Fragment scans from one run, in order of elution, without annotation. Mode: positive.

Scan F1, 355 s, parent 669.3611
568.2316/999 553.2086/585 551.2270/368 569.2336/365 533.2095/348 523.1974/310 519.1987/228 524.2442/210 534.2300/208 525.2321/206 541.2377/193 505.2193/187 371.1591/177 539.2319/155 554.2109/152 478.2406/147 536.2087/144 667.2445/142

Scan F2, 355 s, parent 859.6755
450.2211/999 833.0125/849 217.1220/816 749.3131/816 477.3161/799 286.0898/782 306.2418/766 847.8451/749 143.0868/733 796.1247/716 263.1546/699 674.7194/699 856.5244/699 384.1671/682 507.2494/682 205.0832/666 638.3357/666 831.4452/666

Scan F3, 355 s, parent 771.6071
371.1623/999 133.1026/930 529.7103/844 539.0628/844 666.5151/844 169.0780/792 226.9517/792 293.1407/792 711.2037/792 529.2432/775 541.1625/775 728.3311/775 203.1782/758 384.1619/758 432.2342/758 631.1010/758 307.1654/740 417.3012/740

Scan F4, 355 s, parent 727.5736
725.4327/999 167.0888/942 158.0614/898 179.0995/869 681.2380/869 283.1587/796 285.1514/796 725.4874/753 313.2728/738 359.1714/738 109.0970/724 199.0943/709 156.0736/695 284.2146/680 638.3458/680 654.1245/680 395.0556/666 545.0908/666

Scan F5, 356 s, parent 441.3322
372.1709/999 371.1609/780 439.1496/742 439.2547/681 373.1691/560 366.1519/484 387.1879/469 383.1884/439 340.1020/401 435.2085/401 438.7664/401 365.1440/394 133.0841/386 354.4309/386 421.2616/379 432.7677/379 225.1323/371 380.4547/371

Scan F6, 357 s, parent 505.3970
383.1494/999 343.6529/931 379.1050/931 312.2081/903 423.1426/876 291.2355/835 303.1360/821 371.1583/780 390.1696/739 465.1851/725 168.0805/712 236.9834/712 497.3134/698 503.3485/698 392.6658/684 108.0538/657 174.0696/657 348.1721/657

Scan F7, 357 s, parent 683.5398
681.4078/999 358.1008/776 419.2153/693 150.1051/658 392.1849/623 565.2523/599 109.0698/588 583.2255/588 641.4916/588 215.0915/564 259.1121/540 552.1381/517 597.3359/517 631.3404/517 321.1428/505 445.2220/505 550.2178/505 675.7393/505

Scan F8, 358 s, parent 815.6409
311.2518/999 289.1467/845 811.5511/830 337.2302/814 719.3382/799 346.1840/784 371.1600/784 697.3440/784 645.1903/769 161.1016/753 424.1167/753 435.0344/753 619.4054/753 457.2138/738 163.1147/722 365.1379/722 256.9889/706 285.1708/706

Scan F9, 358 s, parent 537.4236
365.1449/999 109.1008/874 371.1622/827 395.2246/765 507.2984/718 307.2552/702 338.1664/702 312.1759/687 233.0657/671 480.4766/671 171.0603/655 359.2119/655 515.7929/655 199.0854/640 505.3226/640 516.1794/640 244.0971/609 480.2628/609

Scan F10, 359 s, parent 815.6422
812.5483/999 189.1297/762 321.2029/723 121.0979/696 439.2619/696 259.1148/683 213.0907/670 728.8127/670 423.7643/644 675.3381/644 157.0793/631 257.1421/631 567.2971/631 226.9499/618 373.2338/618 801.2687/618 243.1156/604 374.1494/591

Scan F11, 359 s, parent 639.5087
637.3927/999 556.2245/611 485.2191/280 575.7798/236 510.2420/212 127.0359/204 602.9734/204 199.0894/200 230.1292/200 554.2267/196 348.1566/188 359.1969/184 475.3170/184 492.1848/180 541.2306/180 563.2328/180 191.0146/176 637.8514/176

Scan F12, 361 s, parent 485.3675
365.1486/999 401.1644/471 383.1573/446 411.2299/441 165.0920/251 424.1803/228 406.1784/225 482.8080/218 133.0849/195 419.1752/190 482.2711/177 402.1677/174 443.1534/164 298.1701/161 479.1122/156 474.7946/149 181.9654/146 450.2661/143

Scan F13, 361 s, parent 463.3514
166.0910/999 460.7771/979 460.2729/898 331.1693/847 389.2184/807 199.1247/767 461.2891/757 401.1638/656 248.7769/626 438.2823/626 244.9779/575 456.1549/575 452.7846/565 254.1377/545 425.1543/545 460.8516/545 178.1283/535 121.0770/515

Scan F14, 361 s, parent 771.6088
287.1469/999 512.3840/683 317.2491/670 439.3036/657 547.9041/657 305.2076/631 366.1360/631 526.2977/631 673.5242/631 121.0256/618 427.0439/618 90.9611/604 371.1644/604 489.3330/604 640.0951/604 695.0599/604 383.1575/592 457.2862/592

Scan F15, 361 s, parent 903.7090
515.3298/999 900.6152/838 291.1909/764 815.5103/735 456.2017/705 215.1437/690 794.9496/690 220.9296/676 843.0114/676 264.9649/632 812.3480/632 829.6595/632 195.0875/617 214.1233/617 574.9350/617 756.4809/617 772.1719/617 899.4017/602

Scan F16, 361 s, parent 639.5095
528.2410/999 556.2336/831 637.3902/508 287.1436/504 557.2268/420 451.2155/365 542.1987/319 371.1605/269 537.2027/269 569.9484/265 554.2692/252 540.2327/239 463.2881/223 637.3339/214 292.0439/210 435.2255/210 595.2432/206 497.2092/202

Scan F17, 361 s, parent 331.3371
313.2723/999 239.2361/867 314.2744/185 240.2395/181 257.2437/155 95.0823/138 137.1332/107 221.2242/97 125.1328/86 258.2585/74 265.9993/74 329.2111/67 283.2083/65 314.1963/58 216.0671/57 124.1256/55 145.1218/54 275.2587/54

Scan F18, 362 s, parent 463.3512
460.2682/999 177.1128/897 460.7743/890 453.2888/679 461.2911/621 253.1348/583 452.7841/506 221.1370/474 311.2072/455 127.1458/423 452.2820/423 389.2160/416 461.7676/403 459.7277/391 242.9697/378 254.1320/371 306.1302/371 129.1530/365

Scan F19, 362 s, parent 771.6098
767.5298/999 375.2086/721 324.2057/708 248.2194/696 332.1912/696 350.1496/683 487.2176/683 230.1128/670 759.2691/670 768.2336/645 156.0707/633 526.2380/620 193.0802/607 493.0995/607 287.9162/594 475.9157/582 489.2051/582 768.5559/582

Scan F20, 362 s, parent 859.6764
515.3176/999 857.4739/599 371.1591/455 516.3210/412 567.9568/328 293.0479/256 859.6651/251 517.3496/222 275.0514/210 855.5741/210 295.1936/193 255.0560/181 754.2053/158 691.2819/156 173.0860/153 798.2744/153 639.0933/144 667.8804/141

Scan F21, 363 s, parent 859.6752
515.3174/999 857.4595/409 856.5840/406 859.6750/406 855.5822/291 516.3271/229 444.1808/190 237.2191/183 693.7965/180 804.5342/180 248.2249/174 187.0093/170 371.1564/170 347.1624/167 426.3453/167 775.3609/167 784.7485/167 318.2354/164

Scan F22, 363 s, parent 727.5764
723.5017/999 574.1625/932 361.1913/877 242.9265/810 391.2047/742 460.1122/729 572.8281/729 724.9263/729 214.1205/715 692.8166/715 725.7219/675 563.3418/661 722.7870/661 191.1028/648 243.1219/648 655.3849/634 702.8840/634 724.5156/621

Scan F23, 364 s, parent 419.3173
416.7461/999 416.2429/591 417.2674/407 412.2059/349 133.0848/315 334.0840/315 121.0602/310 218.0992/291 243.1493/281 159.0836/272 271.1294/267 255.2216/262 363.0318/262 381.7402/262 155.1012/257 195.0404/257 102.0634/252 111.0447/247

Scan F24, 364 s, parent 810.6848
371.1646/999 596.7593/712 247.2076/689 720.3600/643 133.0851/632 165.1008/609 199.1473/609 265.1303/609 335.2563/609 177.0832/586 701.0122/586 291.2353/574 200.1511/563 316.1841/551 688.1521/551 179.1418/540 194.1215/540 226.9602/540

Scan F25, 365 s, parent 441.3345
438.7577/999 438.2562/892 439.2567/784 371.1589/677 188.1021/657 331.1786/543 287.1504/529 347.1613/496 439.1479/489 432.4814/422 169.9897/416 419.2253/409 247.1993/402 243.1166/395 148.1147/389 149.0972/382 288.1489/382 416.7353/382

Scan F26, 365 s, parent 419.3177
416.7401/999 417.2463/957 416.2425/799 177.1114/510 133.0861/483 165.0871/452 375.2011/379 417.7353/379 166.0977/326 209.1228/315 203.1125/305 355.8293/273 199.1219/268 266.1454/268 221.1364/258 373.1954/247 159.1011/242 170.0909/242

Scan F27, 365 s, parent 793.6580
247.2055/999 727.4626/790 133.0845/598 177.1062/519 221.1375/514 219.1236/429 309.1874/429 688.4807/406 255.1558/372 442.2785/372 485.2888/355 310.1960/327 354.2216/327 122.0656/316 147.0823/305 123.1542/293 632.2249/293 324.8620/288

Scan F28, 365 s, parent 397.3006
394.7321/999 394.2196/642 395.2292/430 155.1027/401 170.0961/401 150.8470/387 265.1658/379 395.7362/379 243.1498/357 317.2172/357 131.0097/343 235.0661/343 317.1711/343 373.7184/335 233.0688/328 287.1436/328 372.7189/328 121.0607/314

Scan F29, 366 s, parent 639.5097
287.1394/999 331.1683/882 215.0893/829 568.3204/744 468.0518/712 169.0854/638 583.7440/606 371.1624/595 553.1385/595 174.0536/585 569.1450/563 289.0386/553 630.2401/531 577.1227/521 621.3141/521 309.0405/510 461.6972/500 560.3040/500

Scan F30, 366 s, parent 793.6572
247.2022/999 133.0869/782 727.4623/749 177.1095/649 265.1701/599 335.2580/583 221.1411/488 789.4598/433 165.0888/416 790.4660/416 309.1875/405 728.4526/405 291.2303/372 353.2193/350 397.2496/350 163.0817/333 441.2685/327 791.3965/327

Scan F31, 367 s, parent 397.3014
394.7307/999 394.2269/889 395.2351/351 218.0991/283 360.0802/269 177.1276/264 321.2423/242 147.1016/237 199.1248/228 133.0793/219 165.0870/219 240.1090/219 196.0867/214 132.1031/210 177.1084/210 74.1042/205 219.0966/205 397.2961/205

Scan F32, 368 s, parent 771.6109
767.5325/999

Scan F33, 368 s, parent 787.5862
371.1609/999 743.4214/754 350.2172/655 459.1055/565 753.5724/442 449.1650/434 231.0893/418 523.2938/418 537.0308/385 219.1261/377 501.1223/377 743.5975/377 710.1681/369 177.1179/360 406.8579/360 441.2791/360 451.0522/360 503.2897/352

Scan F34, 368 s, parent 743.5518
739.4601/999 485.2918/966 658.4160/886 252.9789/822 149.0949/805 308.0339/789 694.2371/789 313.2812/773 461.2571/773 575.6706/773 568.3978/757 205.0886/741 145.1004/725 680.1674/709 699.4103/709 740.3698/709 147.0969/693 743.5460/677

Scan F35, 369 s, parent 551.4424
143.0609/999 287.1465/726 465.2580/657 353.0235/563 549.3372/529 127.0293/444 156.0784/444 142.0625/435 347.0662/435 426.1936/435 245.0902/418 259.1158/418 96.0488/401 422.6922/401 426.2264/401 189.9774/393 494.2809/393 155.0654/384

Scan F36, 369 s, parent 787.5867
743.4326/999 777.8514/421 744.4065/406 416.2484/398 433.1484/398 237.1334/391 719.8745/376 347.1367/368 201.1350/353 669.9197/353 175.1003/346 243.1407/338 385.1854/331 514.0843/331 590.4081/331 734.3955/331 561.1856/323 748.0760/323

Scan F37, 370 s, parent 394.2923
189.0464/999 233.0700/716 391.2512/530 244.1254/504 146.0609/495 385.1950/495 186.0907/487 287.1453/487 248.1154/478 328.8523/478 145.0477/469 290.1327/460 372.2147/460 341.2368/451 155.0976/433 276.0671/424 306.1822/424 283.1684/416

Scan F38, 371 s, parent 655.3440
568.2330/999 569.2323/594 509.2183/369 581.2106/224 519.1957/186 520.2079/124 553.2050/124 510.2245/118 652.4189/113 536.2059/112 523.2289/111 537.2138/104 653.2613/99 551.2308/88 591.7630/84 350.2099/80 554.2258/80 523.1926/78

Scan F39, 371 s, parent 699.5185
655.3768/999 695.4230/942 181.1184/872 304.9160/802 329.1448/802 279.1608/731 243.9389/718 352.2164/718 226.9502/689 556.2466/675 367.2302/647 361.1841/633 265.1564/605 275.1124/591 546.7362/591 570.2505/591 617.4169/591 610.7495/577

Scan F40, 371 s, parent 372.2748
350.6942/999 233.0695/899 196.0841/888 227.0983/644 138.0494/633 246.1070/633 207.0570/622 323.1501/622 182.0758/611 350.2021/611 132.0529/578 152.0591/578 226.9484/578 343.1476/578 145.0154/567 237.1181/567 315.1783/567 142.0625/544

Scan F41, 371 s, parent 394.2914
119.0873/999 255.2504/983 372.2211/919 121.0761/902 163.0260/886 392.7288/870 232.9658/838 189.0452/790 303.1104/774 353.0946/774 375.1476/774 181.1184/757 337.2453/757 181.0782/741 218.0993/725 388.1948/725 227.1089/709 233.0387/661

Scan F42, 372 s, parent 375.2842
372.7185/999 372.2165/874 373.2172/730 315.1898/232 299.1092/221 351.2122/210 200.1287/203 154.0759/195 361.8915/195 355.0866/192 209.0088/188 335.1798/188 292.9699/184 321.1319/184 372.1546/181 192.0779/170 234.0696/170 350.1948/170

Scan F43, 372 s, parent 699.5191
372.2167/999 583.2347/791 529.8789/739 350.1948/714 655.3751/687 228.9433/648 529.3660/636 362.9182/622 373.1649/622 614.1877/622 656.4719/622 369.0858/584 477.1849/584 590.2050/584 611.3511/584 135.0842/571 370.6588/571 569.2332/571

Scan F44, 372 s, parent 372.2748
321.1210/999 350.2021/897 329.1735/745 233.0681/711 205.0829/677 140.0534/516 351.9697/516 152.0593/440 262.1254/440 319.0703/432 370.1418/432 183.0948/423 240.1214/423 139.0543/406 297.0511/406 329.2011/406 196.0924/398 259.0872/389

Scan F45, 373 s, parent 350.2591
233.0665/999 207.0569/475 277.0942/470 251.0843/435 252.1028/351 152.0644/322 160.0968/307 212.0087/302 240.1122/297 284.8217/272 183.0787/267 104.0676/257 205.0914/257 308.2680/257 139.0460/252 138.0587/247 242.0960/247 309.0965/237

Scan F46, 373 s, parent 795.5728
727.4618/999 728.4633/400 793.5391/241 729.4549/231 291.2313/106 314.2718/103 226.9494/82 178.1178/79 266.1521/72 298.1703/70 442.2705/70 247.2008/67 443.2419/67 309.1841/66 730.4637/64 199.1136/63 619.4902/63 749.4851/62

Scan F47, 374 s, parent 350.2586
277.0955/999 321.1207/693 233.0646/567 138.0395/540 139.0565/522 165.0931/504 259.0836/504 303.1233/504 152.0618/486 161.0596/477 219.0995/468 183.0871/459 206.0529/450 112.0747/441 175.0764/441 138.0750/432 174.0694/432 189.0411/432

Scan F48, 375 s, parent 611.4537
582.2399/999 375.0161/919 230.9621/809 519.4991/809 188.9191/793 227.0591/777 333.2022/698 333.7421/698 211.1431/682 589.3251/650 258.1165/634 517.1432/634 289.1029/618 569.3184/618 360.3672/602 545.6287/602 362.8535/586 361.1648/571

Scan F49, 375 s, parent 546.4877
529.3734/999 530.3756/642 403.2303/361 171.0604/344 315.1825/340 177.1108/315 425.2037/315 247.2059/306 291.2399/260 107.0486/243 290.0918/243 133.0885/231 305.1660/222 507.2886/222 147.0775/214 485.4801/214 265.1756/210 184.0034/206

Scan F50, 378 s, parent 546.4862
529.3738/999 530.3771/426 403.2317/285 465.2445/263 247.2032/228 133.0827/210 404.2334/173 121.0658/168 143.0660/168 315.1777/153 211.1344/124 199.0897/107 248.2047/107 287.1447/107 111.0405/101 425.2110/97 115.0180/96 486.3574/96

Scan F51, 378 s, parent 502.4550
485.3504/999 360.2075/826 359.2070/680 177.1204/542 121.0651/491 412.1856/491 140.0792/482 355.1802/482 246.9535/439 227.9596/431 202.0843/422 155.0620/413 292.2583/413 271.1548/405 316.0982/405 496.3134/405 122.0656/387 133.0931/387

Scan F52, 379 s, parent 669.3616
582.2444/999 567.2205/477 667.2398/453 553.2440/415 584.2486/345 554.2526/325 583.2452/320 539.2337/252 518.1893/208 551.2400/199 490.1961/177 667.3954/168 481.2271/159 489.1838/157 533.2168/155 581.2347/155 511.2298/153 565.1898/144

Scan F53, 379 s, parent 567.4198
565.2447/999 550.2253/315 549.5018/265 551.2199/260 521.2159/252 547.2281/232 523.2106/190 552.2343/190 306.1783/185 536.2365/177 463.2107/165 538.2522/157 486.2255/150 522.2245/145 364.7503/140 226.9465/137 129.9889/132 187.0962/132

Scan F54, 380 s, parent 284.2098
110.0361/999 187.0309/931 195.0847/897 215.0580/830 277.0941/830 207.0466/813 227.0950/813 146.0222/796 213.9805/796 243.0566/796 191.0806/779 207.0910/762 177.0594/728 205.1197/728 155.1051/711 165.0035/711 266.1063/694 190.0504/677

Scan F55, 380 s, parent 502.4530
485.3474/999 359.2074/650 486.3543/359 236.8053/311 243.1143/287 362.2621/287 270.1012/282 155.0853/277 149.1020/263 173.0311/258 288.0513/258 439.2076/258 221.1455/249 413.6776/249 420.0078/239 177.1147/234 449.1940/229 226.9480/225

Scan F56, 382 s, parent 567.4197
306.1758/999 488.0403/547 523.3026/547 311.2551/495 313.2772/495 289.0822/469 158.1109/452 420.0524/425 449.2021/425 177.0514/417 220.9291/417 355.1648/408 475.2342/408 188.0583/399 399.0475/399 299.1844/391 423.0965/382 485.0455/382

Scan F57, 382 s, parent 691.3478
587.2268/999 583.2523/656 566.2447/447 569.2133/388 670.2529/368 590.2059/348 542.2223/318 620.1927/318 575.2282/308 505.2162/303 226.9629/288 689.4725/288 548.2357/273 280.8719/268 518.2247/268 588.2339/263 360.8845/259 539.2689/259

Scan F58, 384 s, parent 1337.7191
669.2572/999 670.2597/350 671.2650/113 582.2487/50 672.2606/42 669.3657/21

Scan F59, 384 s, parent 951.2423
485.0418/999 449.0648/695 487.0393/617 486.0446/321 447.0667/316 451.0627/241 483.0437/239 450.0680/200 488.0407/196 489.0370/113 448.0703/104 484.0466/86 452.0648/65 490.0371/37

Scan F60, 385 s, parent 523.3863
483.0443/999 485.0412/797 447.0613/778 448.0551/778 445.0527/749 188.0550/721 446.5452/577 446.0570/567 344.0620/548 392.2001/538 454.0705/538 218.1256/528 519.8394/519 189.9380/509 484.1261/490 135.0748/471 447.1046/461 184.9683/452

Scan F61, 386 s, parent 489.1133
487.0370/999 449.0633/798 451.0633/684 450.0674/576 486.0447/355 448.0706/173 360.2088/149 452.0668/144 188.0522/127 453.0556/122 248.2086/100 359.2073/88 419.1777/88 454.0613/84 487.3651/77 180.9986/74 453.5441/71 210.9924/69

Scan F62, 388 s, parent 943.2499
483.0435/999 485.0417/873 447.0666/734 449.0635/417 484.0448/215 448.0695/172 487.0363/165 486.0423/144 450.0653/91 451.0617/54 389.1087/48 488.0417/36 353.1249/25 206.9934/23 425.0823/22

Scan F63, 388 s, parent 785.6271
191.0747/999 483.0284/999 231.0008/833 783.4342/819 387.1511/805 319.2293/707 218.0780/680 691.8825/666 311.1142/652 337.2770/652 158.9665/624 226.9660/610 335.1314/610 373.1676/610 623.4472/610 625.9043/610 734.1449/597 745.3109/597

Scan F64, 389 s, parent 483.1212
447.0656/999 449.0633/618 448.0695/350 359.2034/243 450.0704/199 133.0859/92 165.0907/80 451.0653/77 134.0930/68 177.1109/66 188.0504/62 291.2315/60 427.0853/58 121.0648/51 147.0796/47 129.1257/43 444.2050/43 335.2507/42

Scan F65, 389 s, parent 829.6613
363.1220/999 727.2491/948 368.2023/931 773.1885/863 293.2486/830 188.0390/812 485.0366/779 504.1639/779 449.0616/762 447.0621/745 810.3683/745 137.1293/728 226.1480/711 489.0330/711 670.1394/711 405.1807/694 619.3996/694 706.3478/694

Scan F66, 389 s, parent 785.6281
173.1277/999 226.9478/893 484.0464/776 195.1344/670 325.2325/585 161.0976/553 706.1680/542 212.1183/532 149.0897/521 783.3594/510 783.5507/510 271.2927/500 418.8864/500 323.1778/478 341.0044/478 285.0931/468 370.1026/468 294.9379/457

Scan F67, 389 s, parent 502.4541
379.1562/999 485.3463/936 359.2063/686 486.3463/343 456.2022/317 420.1855/298 219.0936/283 133.0861/280 149.0945/280 415.1859/280 397.1673/246 165.0876/227 177.1175/205 247.2002/198 489.1650/198 167.9948/190 222.9542/186 439.2080/179

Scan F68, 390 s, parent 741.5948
582.1860/999 639.1680/999 710.3096/839 581.1585/765 604.3807/666 111.1179/641 145.0617/641 177.1069/641 330.8900/641 564.1486/641 441.3241/617 734.8358/617 543.1853/604 565.1539/604 596.1829/604 739.4639/604 632.2638/592 738.3792/592

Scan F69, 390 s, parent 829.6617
375.2461/999 385.1765/757 365.1307/747 487.3182/631 783.1478/631 488.0368/610 449.0669/568 825.5856/557 826.5787/557 211.1485/547 244.1620/536 809.3207/526 135.0561/505 447.0761/494 226.9478/484 706.1786/484 484.0289/473 486.0494/473

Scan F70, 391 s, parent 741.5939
563.1577/999 581.1673/485 623.1550/473 564.1556/391 260.1245/327 737.5248/316 306.7004/304 699.2573/275 428.4921/269 551.3417/269 728.4362/269 386.1855/263 668.1756/263 718.2078/257 635.3250/251 257.1003/245 215.1434/240 501.2146/240

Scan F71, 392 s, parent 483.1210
447.0670/999 449.0631/701 133.0853/264 359.2036/219 177.1095/185 219.0951/168 188.0490/164 206.9934/155 450.0660/151 481.2710/136 352.0509/134 291.2501/121 448.0699/121 134.0957/119 375.0924/109 304.1996/107 361.2056/104 390.2155/104

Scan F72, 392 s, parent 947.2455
485.0417/999 483.0429/607 487.0406/547 447.0682/542 449.0648/528 484.0447/247 448.0717/231 486.0417/224 450.0748/136 389.1130/119 451.0650/99 488.0435/87 426.0896/75 391.1092/67 429.0864/64 241.0735/62 206.9958/61 447.1633/59

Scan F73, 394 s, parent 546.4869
529.3755/999 531.3973/478 177.1097/430 530.3740/419 297.1743/381 335.2580/360 318.0896/333 142.0599/311 425.2198/311 199.1021/295 217.1243/295 514.8057/269 215.0940/252 247.2099/252 191.1576/247 190.9815/242 131.0848/236 403.2238/236

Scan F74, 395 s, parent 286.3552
284.1638/999 251.0798/221 109.0967/216 283.6873/216 207.1340/211 258.2314/211 266.1421/211 284.3333/211 206.9909/191 284.2910/191 209.0910/181 257.2697/176

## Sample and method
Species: Cyanobacteria
MS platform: maXis
Preparation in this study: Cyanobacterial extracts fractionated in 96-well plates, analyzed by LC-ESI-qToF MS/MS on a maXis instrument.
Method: LC-ESI-qToF MS/MS, maXis
Project: Cyanobacteria
